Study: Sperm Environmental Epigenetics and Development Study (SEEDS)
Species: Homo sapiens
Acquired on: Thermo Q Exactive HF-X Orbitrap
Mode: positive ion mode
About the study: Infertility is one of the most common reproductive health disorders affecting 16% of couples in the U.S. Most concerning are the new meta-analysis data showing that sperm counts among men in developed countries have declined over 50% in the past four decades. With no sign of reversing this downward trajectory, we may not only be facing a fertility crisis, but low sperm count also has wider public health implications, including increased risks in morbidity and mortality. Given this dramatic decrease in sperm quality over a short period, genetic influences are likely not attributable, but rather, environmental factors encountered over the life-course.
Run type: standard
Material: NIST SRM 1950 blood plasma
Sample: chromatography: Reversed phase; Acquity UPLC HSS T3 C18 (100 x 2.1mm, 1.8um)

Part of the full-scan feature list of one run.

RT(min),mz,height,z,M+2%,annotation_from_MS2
18.52,164.9846,5.7e7,-,-,
18.52,199.0111,5.2e7,-,-,
18.52,192.0085,4.3e7,-,-,
18.52,129.0303,2.4e7,-,-,
18.52,153.0057,2.3e7,-,-,
18.52,768.5910,1.3e7,1,-,PC O-36:4; C44H82NO7P [M+H]+
18.52,123.9930,1.1e7,-,-,
18.59,760.5857,7.4e7,1,13,C42H82NO8P [M+H]+
18.59,782.5678,2.0e7,1,11,C42H82NNaO8P+
18.65,134.9587,2.3e7,-,-,
18.67,134.1176,5.8e7,-,-,
18.70,199.0111,5.9e7,-,-,
18.70,192.0085,4.5e7,-,-,
18.70,129.0303,2.7e7,-,-,
18.73,120.9795,1.4e8,-,-,
18.73,164.9846,6.2e7,-,-,
18.75,810.6016,4.5e7,1,14,PC 38:4; C46H84NO8P [M+H]+
18.75,832.5836,1.2e7,1,-,
18.80,786.6013,7.0e7,1,13,PC 36:2; C44H84NO8P [M+H]+
18.80,808.5834,1.8e7,1,-,
18.88,166.9849,3.0e8,1,39,
18.88,120.9795,1.4e8,-,-,
18.88,167.9828,1.3e8,-,-,
18.88,164.9846,6.7e7,-,-,
18.88,134.9587,2.5e7,-,-,
18.88,201.0065,2.5e7,-,-,
18.88,101.0962,2.1e7,-,-,
18.88,157.0836,1.7e7,-,-,
18.91,118.1227,9.8e7,-,-,
18.91,192.0085,4.5e7,-,-,
18.91,151.0053,1.9e7,-,-,
18.91,108.0808,1.8e7,-,-,
18.93,122.9748,5.7e7,-,-,
18.93,159.9823,2.1e7,-,-,
18.96,120.9795,1.5e8,-,-,
18.99,134.9587,2.6e7,-,-,
18.99,133.0347,2.1e7,-,-,
19.01,166.9849,3.1e8,-,-,
19.01,167.9828,1.3e8,-,-,
19.01,164.9846,6.8e7,-,-,
19.01,201.0065,2.7e7,-,-,
19.01,151.0053,2.2e7,-,-,
19.04,812.6171,2.6e7,1,13,PC 38:3; C46H86NO8P [M+H]+
19.04,834.5992,1.1e7,1,-,
19.07,685.4359,1.8e7,1,-,
19.15,122.9750,6.3e7,-,-,
19.17,133.0346,2.5e7,-,-,
19.17,159.9823,2.3e7,-,-,
19.17,151.0053,2.3e7,-,-,
19.20,167.9828,1.4e8,1,-,
19.20,168.9803,1.4e8,-,-,
19.20,87.0805,8.2e7,-,-,
19.20,134.1175,6.1e7,-,-,
19.20,192.0084,4.8e7,-,-,
19.20,134.9586,3.1e7,-,-,
19.20,129.0303,3.1e7,-,-,
19.20,83.0604,2.8e7,-,-,
19.20,201.0065,2.7e7,-,-,
19.20,101.0961,2.3e7,-,-,
19.20,118.9791,1.7e7,-,-,
19.23,663.4964,1.4e7,-,-,
19.25,122.9750,5.8e7,-,-,
19.30,166.9849,3.5e8,1,-,
19.30,120.9795,1.7e8,-,-,
19.30,164.9846,7.6e7,-,-,
19.30,199.0111,7.0e7,-,-,
19.30,122.9749,6.6e7,-,-,
19.30,133.0347,2.5e7,-,-,
19.30,151.0053,2.2e7,-,-,
19.30,159.9823,2.1e7,-,-,
19.30,163.9876,1.9e7,-,-,
19.33,788.6170,1.9e7,1,13,PC 36:1; C44H86NO8P [M+H]+
19.38,118.1226,8.3e7,-,-,
19.38,639.4961,3.2e7,1,-,
19.43,164.9845,8.5e7,-,-,
19.43,170.9779,2.0e7,-,-,
19.43,123.9828,1.9e7,-,-,
19.43,833.6514,1.3e7,1,-,C47H91N2O6P [M+Na]+
